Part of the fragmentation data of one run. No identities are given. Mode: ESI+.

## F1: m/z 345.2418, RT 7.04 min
345.242 100
343.203 12
343.173 5
306.215 7
287.199 6
285.184 7
264.271 6
256.054 7
208.100 5
194.124 7
163.075 13
149.012 7
123.117 6
80.947 7

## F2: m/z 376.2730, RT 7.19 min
376.269 97
374.360 64
360.350 58
340.231 72
339.236 78
335.162 58
314.236 69
265.247 50
204.063 47
169.052 47
160.976 56
121.099 58
85.102 100
79.052 58

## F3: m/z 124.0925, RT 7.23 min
117.952 69
108.045 100
83.061 79

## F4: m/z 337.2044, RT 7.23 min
337.208 100
321.217 26
292.269 61
269.097 70
267.085 39
242.864 23
221.058 26
188.998 26
186.048 24
176.981 25
175.142 25
140.987 33
138.134 30
81.071 33

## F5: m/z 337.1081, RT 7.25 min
337.104 100
335.318 4
335.204 4
319.196 4
280.189 4
269.090 4
257.014 4
228.053 4
219.021 4
191.006 6
175.145 5
155.075 5
148.995 4
135.042 3

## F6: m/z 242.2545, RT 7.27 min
242.251 100
99.117 100

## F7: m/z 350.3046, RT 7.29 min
350.302 100
347.939 7
303.185 6
292.162 7
247.079 4
237.118 5
233.028 8
227.203 4
185.075 6
184.072 15
136.063 6
127.109 4
85.102 6
80.947 5

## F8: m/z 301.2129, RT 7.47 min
301.212 100
282.282 4
276.274 5
276.252 4
261.009 4
259.254 10
258.255 17
240.242 5
217.037 3
208.018 4
206.188 4
191.173 3
145.108 4
123.116 3

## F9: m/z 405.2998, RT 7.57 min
405.298 100
403.270 3
373.308 3
372.223 4
360.327 15
357.234 19
340.239 3
339.199 6
321.209 4
205.015 3
197.075 4
172.012 3
156.005 4
80.945 4

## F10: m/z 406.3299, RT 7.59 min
406.332 100
390.819 5
361.332 8
361.286 5
360.327 24
345.212 5
340.235 7
339.213 8
338.161 4
323.186 4
206.155 5
205.015 4
184.073 8
80.949 5

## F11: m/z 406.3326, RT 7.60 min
406.328 100
404.416 9
366.257 7
361.325 9
360.326 24
349.279 6
340.246 10
288.835 6
279.143 7
267.062 7
164.146 7
135.002 9
133.982 10
127.125 7

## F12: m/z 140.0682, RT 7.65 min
140.068 100
118.966 5
117.977 5
116.973 10
114.091 7
97.075 6
80.944 5

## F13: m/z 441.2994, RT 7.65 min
441.298 100
439.271 5
385.900 7
375.852 4
367.228 5
342.317 6
339.213 4
325.116 6
301.072 4
253.192 5
239.096 5
198.862 6
159.044 15
140.069 20

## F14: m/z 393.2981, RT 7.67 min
393.296 100
391.321 11
353.289 3
338.109 3
323.193 3
297.261 2
255.131 2
228.962 2
177.092 4
145.993 3
118.091 3
111.036 5
110.067 3
90.974 4

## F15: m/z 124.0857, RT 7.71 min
124.088 100
115.962 3

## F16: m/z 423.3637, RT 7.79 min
423.362 100
407.314 11
405.360 15
235.213 11
227.181 15
215.183 16
203.180 12
200.956 14
175.152 16
163.150 14
159.117 14
152.118 12
147.117 13
95.083 12

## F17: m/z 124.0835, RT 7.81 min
124.086 100
84.064 3

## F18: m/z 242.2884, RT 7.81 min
242.286 100
233.899 6
212.890 5
196.066 4
189.010 6
184.889 15
180.171 6
168.960 4

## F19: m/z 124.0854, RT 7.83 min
124.086 100
116.973 2
115.962 2
101.948 3

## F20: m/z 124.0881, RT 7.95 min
124.086 100
83.049 3

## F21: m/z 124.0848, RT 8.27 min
124.087 100
116.972 5

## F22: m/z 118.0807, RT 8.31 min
112.953 100

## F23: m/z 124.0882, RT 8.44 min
124.086 100
107.061 1
101.950 1
96.079 1
84.041 1

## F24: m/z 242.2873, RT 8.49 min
242.285 100
201.109 5
195.128 3
184.892 7
174.105 5
162.904 5
125.095 5
117.973 4
85.099 10
80.950 6

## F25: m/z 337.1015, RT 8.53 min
337.106 100
335.295 6
335.072 5
313.975 4
292.899 5
242.846 4
234.838 4
231.903 3
202.909 5
176.978 5
149.105 3
133.860 5
107.050 3
106.865 5

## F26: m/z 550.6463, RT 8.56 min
402.751 35
384.738 54
357.165 54
355.089 49
338.243 36
313.161 35
299.349 64
295.276 40
283.290 36
219.032 38
195.031 36
190.903 100
171.069 51
80.950 33

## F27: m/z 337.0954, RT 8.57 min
335.349 39
328.951 57
321.312 100
308.868 63
303.314 43
300.829 74
298.312 54
276.985 43
256.118 48
239.147 61
184.887 65
169.037 63
99.120 43
80.950 39

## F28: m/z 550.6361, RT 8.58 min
550.631 100
548.512 3
537.427 6
529.485 3
510.022 3
384.732 5
298.345 7
296.328 6
285.814 3
261.815 4
226.949 3
208.896 3
190.898 4
78.908 3

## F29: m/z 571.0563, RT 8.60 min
571.056 100
569.440 7
568.570 12
553.530 9
457.753 7
400.735 7
284.809 9
271.295 7
238.980 7
215.144 13
192.923 7
157.127 8
157.105 7
82.947 6

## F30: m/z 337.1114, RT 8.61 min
337.106 100
335.282 4
335.207 8
308.883 5
304.245 5
232.112 4
218.872 6
185.014 5
182.086 5
172.084 5
169.038 4
136.082 6
85.063 7
80.025 6

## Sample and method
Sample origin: Homo sapiens
Instrument: impact
Study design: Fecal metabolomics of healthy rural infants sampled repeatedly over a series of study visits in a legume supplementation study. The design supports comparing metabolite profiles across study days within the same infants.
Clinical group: healthy
Time: day 6
Extract: ethanol-water (9:1)
Method: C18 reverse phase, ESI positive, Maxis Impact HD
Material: feces
Study: Malawi Legume Study
Keywords: Stool, metabolomics
Accession: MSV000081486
